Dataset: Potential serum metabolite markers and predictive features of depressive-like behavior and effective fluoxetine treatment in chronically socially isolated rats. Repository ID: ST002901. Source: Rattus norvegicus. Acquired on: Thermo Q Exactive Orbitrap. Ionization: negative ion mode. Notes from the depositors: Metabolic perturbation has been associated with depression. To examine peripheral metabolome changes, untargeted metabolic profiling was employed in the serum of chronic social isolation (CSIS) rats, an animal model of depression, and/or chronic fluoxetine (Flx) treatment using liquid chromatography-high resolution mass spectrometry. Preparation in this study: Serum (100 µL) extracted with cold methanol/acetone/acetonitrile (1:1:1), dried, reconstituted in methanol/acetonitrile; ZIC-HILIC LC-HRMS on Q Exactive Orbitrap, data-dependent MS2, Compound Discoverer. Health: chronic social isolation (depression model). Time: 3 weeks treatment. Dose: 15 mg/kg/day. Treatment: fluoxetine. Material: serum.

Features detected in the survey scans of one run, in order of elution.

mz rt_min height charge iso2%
187.943 10.92 2.2e4 - -
203.937 10.92 1.8e4 - -
166.015 10.92 1.5e4 - -
188.934 10.92 1.5e4 - -
113.028 10.92 1.2e4 - -
216.854 10.92 9.8e3 - -
77.014 10.92 8.8e3 - -
166.030 10.97 5.7e5 - -
149.047 10.97 3.9e5 1 -
119.036 10.97 3.7e5 - -
132.068 10.97 3.0e5 - -
133.015 10.97 2.5e5 - -
231.932 10.97 1.8e5 - -
147.031 10.97 1.6e5 - -
196.075 10.97 1.6e5 - -
89.029 10.97 1.2e5 - -
250.130 10.97 1.0e5 - -
290.065 10.97 7.9e4 - -
274.091 10.97 4.9e4 - -
796.377 10.97 2.9e4 - -
144.031 10.97 2.7e4 - -
146.924 10.97 2.4e4 - -
540.331 10.97 2.4e4 - -
114.021 10.97 1.6e4 - -
123.010 10.97 1.6e4 - -
162.078 10.97 1.4e4 - -
118.017 10.97 1.1e4 - -
237.062 10.97 8.1e3 - -
269.088 11.02 6.0e5 - -
697.311 11.02 3.5e5 - -
126.937 11.02 2.7e5 - -
254.016 11.02 8.8e4 - -
290.088 11.02 6.3e4 - -
293.049 11.02 5.7e4 - -
191.057 11.02 2.5e4 - -
342.120 11.02 2.4e4 - -
564.331 11.02 1.8e4 - -
194.083 11.02 1.3e4 - -
136.042 11.02 1.1e4 - -
68.014 11.02 8.5e3 - -
86.000 11.07 2.3e5 - -
201.039 11.07 2.1e5 - -
98.950 11.07 1.7e5 - -
66.010 11.07 1.0e5 - -
118.905 11.07 5.1e4 - -
100.935 11.13 3.1e5 - -
144.925 11.13 2.0e5 - -
89.021 11.13 1.8e5 - -
306.919 11.18 3.8e5 - -
104.955 11.18 3.1e5 - -
112.980 11.18 2.2e5 - -
308.916 11.18 1.1e5 - -
292.987 11.24 5.6e5 - -
316.967 11.24 4.3e5 - -
113.019 11.24 3.9e5 - -
629.900 11.24 3.8e5 - -
806.876 11.24 3.6e5 - -
84.991 11.24 3.5e5 - -
496.949 11.24 3.3e5 - -
384.909 11.24 3.1e5 - -
384.961 11.24 3.0e5 - -
833.862 11.24 2.9e5 - -
79.239 11.24 2.3e5 - -
578.869 11.24 2.3e5 - -
692.384 11.24 2.0e5 - -
112.978 11.24 1.9e5 - -
62.241 11.24 1.9e5 - -
862.853 11.24 1.8e5 - -
113.001 11.24 1.8e5 - -
96.236 11.24 1.6e5 - -
154.997 11.24 1.5e5 - -
180.963 11.24 1.5e5 - -
170.945 11.24 1.4e5 - -
68.995 11.24 1.3e5 - -
800.370 11.24 1.3e5 - -
240.929 11.24 1.3e5 - -
376.904 11.24 1.3e5 - -
714.844 11.24 1.2e5 - -
147.228 11.24 1.0e5 - -
164.224 11.24 7.7e4 - -
161.023 11.24 6.6e4 - -
65.434 11.24 5.6e4 - -
726.878 11.29 6.0e5 - -
835.901 11.29 5.4e5 - -
360.974 11.29 5.3e5 - -
225.000 11.29 5.0e5 - -
746.892 11.29 4.0e5 - -
262.976 11.29 3.6e5 - -
712.897 11.29 3.6e5 - -
780.887 11.29 3.4e5 - -
510.881 11.29 2.7e5 - -
374.907 11.29 2.5e5 - -
238.932 11.29 2.5e5 - -
678.904 11.29 2.3e5 - -
814.879 11.29 1.9e5 - -
248.978 11.29 1.6e5 - -
194.989 11.29 1.6e5 - -
387.115 11.29 1.6e5 - -
113.234 11.29 1.6e5 - -
230.065 11.29 1.5e5 - -
555.406 11.29 1.2e5 - -
130.231 11.29 1.2e5 - -
444.891 11.29 8.9e4 - -
171.028 11.29 8.8e4 - -
89.015 11.29 6.7e4 - -
829.387 11.34 5.3e5 - -
80.544 11.34 5.0e5 - -
428.961 11.34 4.0e5 - -
112.956 11.34 3.7e5 - -
127.003 11.34 3.4e5 - -
123.063 11.34 2.9e5 - -
112.974 11.34 2.8e5 - -
248.971 11.34 2.3e5 - -
316.963 11.34 2.2e5 - -
452.949 11.34 2.2e5 - -
698.390 11.34 2.0e5 - -
248.943 11.34 1.9e5 - -
664.395 11.34 1.8e5 - -
65.434 11.34 1.8e5 - -
112.996 11.34 1.6e5 - -
658.390 11.34 1.5e5 - -
644.907 11.34 1.5e5 - -
130.089 11.34 1.4e5 - -
72.988 11.34 1.4e5 - -
248.855 11.34 9.2e4 - -
112.962 11.34 8.1e4 - -
316.796 11.34 8.0e4 - -
801.903 11.40 2.9e5 - -
564.937 11.40 2.5e5 - -
766.377 11.40 1.4e5 - -
115.922 11.40 1.3e5 - -
85.030 11.40 7.4e4 - -
867.856 11.45 1.6e5 - -
768.899 11.45 1.3e5 - -
208.055 11.45 1.2e5 - -
512.878 11.45 6.6e4 - -
554.904 11.51 6.1e5 - -
731.881 11.51 6.0e5 - -
663.894 11.51 5.5e5 - -
623.894 11.51 5.3e5 - -
697.887 11.51 5.2e5 - -
765.875 11.51 4.5e5 - -
88.099 11.51 3.2e5 - -
894.841 11.51 3.2e5 - -
112.994 11.51 2.8e5 - -
113.000 11.51 2.2e5 - -
595.906 11.51 2.1e5 - -
732.383 11.51 2.1e5 - -
76.767 11.51 1.7e5 - -
874.864 11.51 1.1e5 - -
610.911 11.51 8.3e4 - -
659.893 11.51 7.7e4 - -
95.653 11.51 7.2e4 - -
69.212 11.51 6.2e4 - -
738.889 11.56 4.8e5 1 -
799.869 11.56 4.3e5 - -
861.350 11.56 4.1e5 2 -
112.955 11.56 2.7e5 - -
630.402 11.56 1.1e5 - -
671.904 11.56 9.7e4 - -
248.940 11.56 8.4e4 - -
144.068 11.56 6.8e4 - -
589.399 11.61 4.8e5 - -
176.001 11.61 4.5e5 - -
442.894 11.61 2.5e5 - -
632.924 11.61 2.2e5 - -
180.966 11.61 1.9e5 - -
646.857 11.61 1.7e5 - -
700.913 11.61 1.7e5 - -
753.852 11.61 1.5e5 - -
69.212 11.61 1.3e5 - -
685.866 11.61 1.1e5 1 -
617.878 11.61 1.0e5 - -
651.872 11.61 9.0e4 1 -
158.083 11.61 6.5e4 - -
116.073 11.61 5.9e4 - -
128.036 11.67 5.0e5 - -
129.021 11.67 8.7e4 - -
65.547 11.67 5.7e4 - -
786.389 11.72 4.3e5 - -
74.025 11.72 4.3e5 - -
102.057 11.72 2.7e5 - -
131.073 11.72 1.7e5 - -
144.047 11.72 5.5e4 - -
580.867 11.72 4.9e4 - -
219.015 11.72 4.2e4 - -
195.039 11.78 4.3e5 - -
263.026 11.78 3.3e5 - -
71.014 11.78 3.1e5 - -
217.083 11.78 2.1e5 - -
455.102 11.78 1.1e5 - -
394.890 11.88 9.3e4 - -
125.019 11.94 4.3e5 - -
393.050 11.94 1.8e5 - -
326.903 11.94 7.0e4 - -
258.916 11.94 5.6e4 - -
89.022 11.99 3.6e5 - -
214.047 11.99 3.3e5 - -
325.063 11.99 2.1e5 - -
263.038 11.99 8.4e4 - -
338.995 11.99 5.5e4 - -
148.045 11.99 5.3e4 - -
86.025 11.99 4.2e4 - -
93.009 11.99 3.7e4 - -
101.073 12.05 3.4e5 - -
230.039 12.05 3.0e5 - -
109.042 12.05 2.1e5 - -
205.018 12.05 2.0e5 - -
387.114 12.05 1.7e5 - -
72.993 12.05 1.0e5 - -
89.047 12.05 9.9e4 - -
128.049 12.05 8.0e4 - -
181.039 12.05 7.9e4 - -
142.013 12.05 7.5e4 - -
173.094 12.05 7.3e4 - -
110.026 12.05 6.6e4 - -
98.026 12.05 5.5e4 - -
89.016 12.05 5.4e4 - -
126.032 12.05 5.1e4 - -
127.016 12.05 4.9e4 - -
138.032 12.10 4.0e4 - -
272.086 12.15 6.1e5 - -
129.057 12.15 3.8e5 - -
267.021 12.15 3.4e5 - -
307.998 12.15 3.0e5 - -
299.097 12.15 2.5e5 - -
73.971 12.15 1.3e5 - -
243.060 12.15 1.3e5 - -
375.985 12.15 1.2e5 - -
261.022 12.15 8.7e4 - -
89.034 12.15 7.2e4 - -
96.010 12.15 6.8e4 - -
159.031 12.15 2.9e4 - -
175.026 12.15 2.9e4 - -
443.973 12.15 2.5e4 - -
89.042 12.15 2.5e4 - -
152.061 12.15 2.4e4 - -
154.948 12.15 1.9e4 - -
134.001 12.15 1.5e4 - -
75.009 12.21 5.5e5 - -
284.099 12.21 5.0e5 - -
72.009 12.21 3.4e5 - -
149.046 12.21 2.7e5 - -
133.015 12.21 2.5e5 - -
161.995 12.21 2.1e5 - -
256.092 12.21 2.1e5 - -
176.031 12.21 1.9e5 - -
132.044 12.21 1.9e5 - -
95.026 12.21 1.5e5 - -
147.031 12.21 1.3e5 - -
201.089 12.21 1.1e5 - -
203.960 12.21 1.0e5 - -
189.006 12.21 9.7e4 - -
171.078 12.21 8.3e4 - -
280.104 12.21 7.8e4 - -
111.021 12.21 7.4e4 - -
163.992 12.21 7.0e4 - -
262.054 12.21 6.7e4 - -
73.030 12.21 6.5e4 - -
160.063 12.21 3.2e4 - -
102.021 12.21 2.9e4 - -
141.020 12.21 2.6e4 - -
111.010 12.21 2.4e4 - -
191.057 12.21 2.0e4 - -
83.014 12.21 1.5e4 - -
253.057 12.21 1.2e4 - -
61.988 12.26 2.8e5 - -
189.014 12.26 2.7e5 - -
199.970 12.26 2.7e5 - -
161.058 12.26 1.2e5 - -
176.021 12.26 1.2e5 - -
250.093 12.26 8.6e4 - -
176.057 12.26 7.0e4 - -
144.031 12.26 4.2e4 - -
551.762 12.26 3.3e4 - -
147.050 12.26 2.8e4 - -
198.003 12.26 2.5e4 - -
69.009 12.26 1.8e4 - -
119.026 12.26 1.3e4 - -
247.094 12.32 2.4e5 - -
86.000 12.32 2.3e5 - -
200.018 12.32 1.0e5 - -
222.000 12.32 7.7e4 - -
66.010 12.32 7.6e4 - -
227.011 12.32 3.3e4 - -
140.036 12.32 3.2e4 - -
136.038 12.32 3.0e4 - -
324.093 12.32 1.7e4 - -
178.045 12.32 1.4e4 - -
71.014 12.37 2.0e5 - -
128.961 12.37 1.3e5 - -
387.114 12.37 7.5e4 - -
219.099 12.37 5.8e4 - -
205.029 12.37 4.5e4 - -
130.063 12.37 1.2e4 - -
129.977 12.43 9.4e4 - -
452.923 12.43 2.8e4 - -
127.005 12.43 1.3e4 - -
520.909 12.43 1.1e4 - -
126.906 12.43 9.9e3 - -
132.869 12.48 2.6e5 - -
162.078 12.48 2.4e5 - -
155.875 12.48 1.1e5 - -
308.099 12.48 5.4e4 - -
230.065 12.48 3.4e4 - -
360.974 12.48 2.2e4 - -
92.929 12.48 1.8e4 - -
295.091 12.48 1.7e4 - -
159.870 12.48 1.6e4 - -
144.960 12.48 1.1e4 - -
201.039 12.54 2.9e5 1 -
174.003 12.54 2.8e5 1 -
307.115 12.54 2.0e5 1 -
227.104 12.54 1.9e5 1 -
136.864 12.54 8.6e4 - -
89.034 12.54 4.5e4 - -
112.991 12.54 4.1e4 - -
375.102 12.54 3.0e4 - -
540.330 12.54 2.0e4 - -
160.023 12.54 1.2e4 - -
238.950 12.54 1.1e4 - -
89.023 12.59 3.5e5 - -
269.088 12.59 3.3e5 - -
134.866 12.59 1.8e5 - -
146.967 12.59 9.1e4 - -
400.112 12.59 6.8e4 - -
247.044 12.59 4.3e4 - -
281.107 12.59 4.2e4 - -
300.193 12.59 2.8e4 - -
858.458 12.59 2.6e4 - -
307.065 12.59 2.4e4 - -
293.049 12.59 1.5e4 - -
112.042 12.59 1.4e4 - -
148.981 12.59 1.4e4 - -
166.052 12.59 1.2e4 - -
204.049 12.59 1.1e4 - -
132.068 12.59 9.2e3 - -
139.053 12.59 8.5e3 - -
114.935 12.59 8.0e3 - -
225.050 12.65 5.6e5 - -
129.057 12.65 3.9e5 - -
141.068 12.65 2.4e5 - -
71.014 12.65 2.0e5 - -
293.037 12.65 7.8e4 - -
129.021 12.65 5.0e4 - -
138.032 12.65 3.5e4 - -
159.078 12.65 2.4e4 - -
267.072 12.65 2.4e4 - -
124.042 12.65 2.0e4 - -
802.561 12.65 1.2e4 - -
132.076 12.65 1.2e4 - -
146.026 12.65 1.0e4 - -
61.988 12.70 3.2e5 - -
175.073 12.70 9.9e4 - -
221.013 12.70 8.0e4 - -
89.003 12.70 7.8e4 - -
74.025 12.70 7.5e4 - -
422.127 12.70 5.5e4 - -
243.968 12.70 4.0e4 - -
187.043 12.70 3.5e4 - -
429.124 12.70 3.3e4 - -
89.045 12.70 3.0e4 - -
246.025 12.70 1.4e4 - -
156.006 12.70 1.2e4 - -
75.967 12.70 8.3e3 - -
75.009 12.76 5.4e5 - -
175.087 12.76 3.6e5 - -
133.015 12.76 3.3e5 - -
157.063 12.76 2.3e5 - -
210.066 12.76 2.2e5 - -
286.060 12.76 2.2e5 1 -
147.031 12.76 2.0e5 - -
237.084 12.76 2.0e5 - -
220.094 12.76 1.5e5 - -
310.063 12.76 1.5e5 - -
439.153 12.76 1.1e5 - -
320.018 12.76 9.7e4 - -
232.047 12.76 8.9e4 - -
114.057 12.76 8.2e4 - -
286.102 12.76 7.2e4 - -
259.066 12.76 5.1e4 - -
361.023 12.76 5.0e4 - -
258.050 12.76 4.6e4 - -
274.013 12.76 4.2e4 - -
354.151 12.76 4.1e4 - -
115.005 12.76 4.1e4 - -
148.992 12.76 3.2e4 - -
166.015 12.76 2.9e4 - -
171.948 12.76 2.8e4 - -
507.140 12.76 2.4e4 - -
245.053 12.76 1.5e4 - -
186.046 12.76 1.5e4 - -
150.050 12.76 1.5e4 - -
139.005 12.76 1.4e4 - -
152.061 12.76 1.3e4 - -
568.362 12.76 1.3e4 - -
97.030 12.76 1.1e4 - -
124.016 12.76 1.0e4 - -
457.236 12.76 9.0e3 - -
130.088 12.81 7.4e4 - -
